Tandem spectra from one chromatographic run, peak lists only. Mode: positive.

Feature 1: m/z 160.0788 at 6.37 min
56.9425	7
72.9371	14
74.0420	7
75.0260	32
92.0525	29
97.9687	24
113.9636	100
118.0317	51
127.9791	6
133.0647	10
136.0425	9
141.9586	12
160.0764	6

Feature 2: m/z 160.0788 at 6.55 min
56.9424	8
72.9371	13
74.0419	7
75.0260	31
92.0524	25
97.9687	26
113.9636	100
118.0317	55
127.9791	7
133.0647	9
136.0423	9
141.9585	11
160.0765	5

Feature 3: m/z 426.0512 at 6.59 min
223.9763	43
237.9553	6
246.9922	100
247.9939	5
343.9976	12

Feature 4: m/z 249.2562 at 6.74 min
72.8754	6
92.0484	5
118.0205	6
118.0779	12
128.9677	6
139.0949	6
161.0960	100
176.1194	12
179.8087	6

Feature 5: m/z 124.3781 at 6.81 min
78.0419	8
95.0491	23
96.0523	100

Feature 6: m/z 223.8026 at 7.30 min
73.0647	5
97.9687	5
113.9637	12
141.9586	12
149.0234	100
150.0265	12
150.8058	6
150.8157	4
177.0544	9

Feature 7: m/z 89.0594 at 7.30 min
56.9649	6
61.0285	100
70.0650	16
72.0442	32

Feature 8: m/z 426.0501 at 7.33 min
210.9695	6
223.9769	43
237.9561	11
243.2791	5
246.9928	100
316.0024	4
343.9980	5

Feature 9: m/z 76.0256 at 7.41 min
53.1177	54
56.9650	100
57.6517	50

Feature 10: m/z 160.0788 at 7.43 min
56.9424	8
72.9370	13
74.0419	13
75.0260	60
92.0525	47
93.0367	4
97.9686	25
113.9635	100
118.0317	84
127.9790	7
133.0646	12
136.0421	15
141.9583	10
160.0766	6

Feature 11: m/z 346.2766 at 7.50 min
71.9690	5
75.0259	100
93.0368	5
115.8520	5
117.0731	11
136.0586	4
277.0573	6
286.2189	54
290.9811	21
295.8492	5
299.1403	9
304.2301	32

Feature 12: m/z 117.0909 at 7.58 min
70.0651	24
75.0260	100
76.0255	7
88.0756	4
89.0417	6
93.0366	11

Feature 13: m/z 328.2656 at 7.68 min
75.0260	100
93.0367	6
98.9840	80
117.0727	11
121.0283	4
160.9737	4
163.0046	4
181.0491	39
182.0528	5
189.0204	14
191.0213	5
207.0311	5
286.2177	16

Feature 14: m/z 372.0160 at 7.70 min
73.0466	26
116.0147	10
116.0222	5
116.0704	5
121.0282	100
123.0438	5
189.9955	5
192.9585	7
233.9846	5
264.7672	6
268.9895	25
273.3131	5
273.3419	6
285.0098	11
285.9899	20
286.9939	7
287.7253	4
307.6879	24
312.9785	90
313.9812	5
324.0043	11
335.6588	4

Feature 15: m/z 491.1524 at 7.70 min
140.0018	5
194.0964	4
195.0654	5
202.2289	33
205.0468	100
207.9243	30
208.9877	6
210.8728	12
218.0605	5
220.0738	5
221.9118	5
257.8436	6
261.9162	9
266.0768	8
275.8693	6
277.1989	6
301.0265	6
328.0514	6
338.1250	7
343.8233	5
363.7797	7
388.3935	7
399.9893	7
415.9989	7
441.7615	8
460.3719	7
470.2005	8

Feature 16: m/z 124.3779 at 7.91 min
78.0418	7
95.0491	22
96.0523	100
97.0534	4

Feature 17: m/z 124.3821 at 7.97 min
78.0418	10
95.0490	18
96.0523	100

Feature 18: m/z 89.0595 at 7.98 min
61.0285	100
70.0650	16
72.0442	16
72.0804	12
89.0595	11

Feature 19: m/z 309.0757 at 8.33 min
120.1462	2
131.0688	3
232.2583	3
241.0734	4
270.8325	4
275.1974	4
279.6939	7
284.3024	4
288.9971	6
293.8363	14
298.7697	9
298.8051	13
303.8672	30
309.0750	100

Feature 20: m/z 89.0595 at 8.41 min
61.0285	100
70.0650	31
72.0442	28
89.0593	8

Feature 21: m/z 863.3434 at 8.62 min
149.0590	8
167.0700	17
177.0547	9
181.0853	11
197.0805	42
198.0838	6
209.0804	25
249.1118	61
250.1148	19
251.1169	11
443.1673	100
444.1715	17

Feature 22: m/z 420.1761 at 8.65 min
159.0804	4
183.0648	5
187.0749	5
217.0857	6
219.1011	6
231.1014	5
238.0353	5
238.0584	6
249.1115	100
252.9729	46
256.9051	4
256.9385	10
260.9750	8
265.1043	9
273.7029	6
282.7186	4

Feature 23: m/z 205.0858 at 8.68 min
57.0700	6
81.0337	4
87.0438	5
117.0696	22
129.0540	4
129.0632	5
130.0492	4
144.0572	7
145.0647	49
149.0233	100
160.0749	4
161.0599	8
173.0595	25
174.0664	4
189.0545	21
190.0596	5
191.0715	6
198.8419	4
205.0838	72

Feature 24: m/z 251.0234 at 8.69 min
120.0566	6
130.0728	10
131.0853	16
132.0886	33
143.0845	5
144.0889	15
146.0683	7
149.0224	6
154.0723	5
158.0680	21
159.0804	35
160.0837	100
161.0965	8
162.0994	33
172.0835	20
174.0635	8
187.0745	18
188.0784	95
189.0913	7
190.0942	46
200.0779	18
205.0813	41
206.0858	5
217.0816	10
218.0869	6
222.1203	22
232.1046	51
233.1060	8

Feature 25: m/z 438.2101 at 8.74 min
231.0800	5
238.0509	9
249.1108	100
250.1141	8
251.0301	4
252.9604	13
252.9889	15
256.9153	12
256.9453	8
260.9650	9
265.1139	5
273.7150	5

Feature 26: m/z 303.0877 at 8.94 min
107.0492	2
111.1168	2
120.8660	2
146.8863	2
164.0568	2
182.8728	2
191.2378	2
198.1677	2
221.7630	2
243.0651	3
246.0342	4
249.8389	2
261.7303	3
265.9011	4
268.0208	2
270.1491	3
270.1757	5
279.0038	9
293.1035	16
297.9957	3
298.0251	43
298.9991	4
303.0858	100

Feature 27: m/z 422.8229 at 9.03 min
107.0490	5
131.0489	6
161.0595	8
163.0751	20
167.0700	100
181.0857	7
193.0857	28
233.1171	4

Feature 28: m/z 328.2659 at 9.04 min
75.0260	100
89.0412	5
93.0365	6
98.9840	80
107.0488	50
108.0523	6
117.0727	16
286.2203	13

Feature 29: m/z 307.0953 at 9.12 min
186.0548	11
214.0496	7
290.0804	46
292.0720	2
307.0958	100

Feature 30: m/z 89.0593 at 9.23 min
61.0285	100
70.0648	62
72.0442	74
72.0808	11

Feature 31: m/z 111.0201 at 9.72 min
55.9342	32
56.9649	68
65.0387	39
69.0698	76
70.0124	68
72.9370	79
78.9987	56
79.0179	35
87.0038	100
88.0041	43
93.0699	73

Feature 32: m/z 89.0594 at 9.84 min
61.0284	100
70.0650	90
72.0442	97
79.8923	22

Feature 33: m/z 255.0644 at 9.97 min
166.8280	1
168.9385	2
184.9127	1
191.1777	3
193.7688	3
199.1084	2
201.8620	2
222.8631	3
226.1495	3
232.8910	8
238.1569	1
239.9439	4
241.7659	2
251.1400	13
251.1693	14
253.0855	2
253.1130	1
255.0645	100

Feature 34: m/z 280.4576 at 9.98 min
57.0701	12
149.0231	100
150.0264	70
187.0390	19
253.0853	94
263.0690	4

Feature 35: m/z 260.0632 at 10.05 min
137.0232	10
183.0438	9
199.0392	5
200.0467	24
201.0505	5
227.0335	5
241.0491	7
244.0362	100
245.0395	29
260.0631	74

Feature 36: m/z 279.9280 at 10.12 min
57.0701	10
149.0231	100
150.0266	11

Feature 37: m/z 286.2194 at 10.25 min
69.0700	62
75.0440	64
95.0851	64
137.0227	100

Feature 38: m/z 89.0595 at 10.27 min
57.0161	17
61.0284	25
70.0651	44
72.0442	100

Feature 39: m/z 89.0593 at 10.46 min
61.0285	23
70.0648	72
72.0442	100
72.0804	17

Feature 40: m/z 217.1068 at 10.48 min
55.0544	5
69.0697	18
83.0488	15
89.0597	4
95.0852	4
101.0595	5
111.0439	44
111.1165	5
133.9275	3
147.0439	9
155.0701	77
156.0726	3
157.1007	4
173.0806	62
199.0959	6
217.1052	100

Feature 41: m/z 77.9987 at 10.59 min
57.1097	6
61.0107	32
63.9978	100
75.1368	7
75.3998	6

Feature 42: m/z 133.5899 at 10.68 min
61.0895	6
63.9429	7
79.9966	17
80.9952	13
89.0017	45
90.0006	10
105.0697	31
117.9593	100
119.9571	18

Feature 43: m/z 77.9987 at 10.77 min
50.3162	5
51.9194	5
61.0106	35
61.8399	5
63.9979	100
65.0288	7
76.0108	6

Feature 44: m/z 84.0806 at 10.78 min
56.0496	13
84.0807	100

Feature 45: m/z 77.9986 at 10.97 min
61.0106	34
63.9978	100
69.9139	8

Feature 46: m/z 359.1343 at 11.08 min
75.0259	53
77.0049	5
105.0333	10
118.0319	8
131.0525	6
163.0758	100
167.1997	7
210.9869	8
256.2092	14

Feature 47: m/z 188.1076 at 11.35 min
69.0448	100
75.0260	44
77.0216	6
102.0368	5
105.9539	14
106.9047	9
123.9645	4
145.0589	29
147.9309	19
169.0961	4
173.0831	8
188.1079	15

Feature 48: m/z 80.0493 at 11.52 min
54.0340	1
63.9977	10
65.9938	1
80.0493	100

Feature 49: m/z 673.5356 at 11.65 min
75.0260	100
93.0366	7
117.0728	29
286.2189	19
304.2296	9
328.2654	9

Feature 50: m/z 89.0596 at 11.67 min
61.0286	69
70.0649	93
72.0443	100
72.0806	50

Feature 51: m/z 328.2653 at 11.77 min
75.0260	100
89.0416	5
93.0365	9
117.0728	13
286.2190	15
304.2296	6

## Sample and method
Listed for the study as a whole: Aspergillaceae sp., Meruliaceae sp.
MS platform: Q Exactive Plus
Material: unwetted wood shavings
Extract: 50/50 methanol/water
Data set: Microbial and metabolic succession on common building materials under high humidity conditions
